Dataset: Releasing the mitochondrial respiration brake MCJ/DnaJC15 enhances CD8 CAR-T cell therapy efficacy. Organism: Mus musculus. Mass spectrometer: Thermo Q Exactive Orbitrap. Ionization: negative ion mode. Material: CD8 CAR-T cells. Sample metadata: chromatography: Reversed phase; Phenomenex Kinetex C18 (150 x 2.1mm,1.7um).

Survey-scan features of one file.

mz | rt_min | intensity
724.530 | 3.76 | 1.5e5
280.059 | 3.76 | 1.5e5
189.113 | 3.76 | 1.4e5
185.082 | 3.76 | 1.3e5
178.039 | 3.76 | 1.3e5
564.331 | 3.76 | 1.2e5
714.508 | 3.76 | 1.2e5
154.966 | 3.76 | 1.1e5
737.537 | 3.76 | 9.7e4
806.534 | 3.76 | 9.0e4
347.135 | 3.76 | 8.9e4
756.519 | 3.76 | 8.7e4
830.519 | 3.76 | 8.5e4
233.103 | 3.76 | 8.3e4
93.001 | 3.76 | 8.1e4
912.563 | 3.76 | 7.5e4
137.036 | 3.76 | 7.1e4
820.563 | 3.76 | 6.9e4
152.986 | 3.76 | 6.9e4
562.315 | 3.76 | 6.1e4
245.139 | 3.76 | 5.2e4
818.592 | 3.76 | 4.5e5
802.561 | 3.76 | 4.0e5
377.086 | 3.76 | 3.7e5
747.566 | 3.76 | 2.8e5
160.936 | 3.76 | 2.6e5
804.577 | 3.76 | 2.6e5
341.109 | 3.76 | 2.5e5
298.070 | 3.76 | 2.4e5
888.561 | 3.76 | 2.2e5
352.207 | 3.76 | 2.2e5
401.130 | 3.76 | 2.0e5
848.523 | 3.76 | 1.7e5
387.115 | 3.76 | 1.7e5
890.539 | 3.76 | 1.6e5
521.387 | 3.76 | 1.5e5
900.561 | 3.76 | 1.5e5
840.517 | 3.76 | 1.3e5
478.294 | 3.76 | 1.2e5
379.083 | 3.76 | 1.2e5
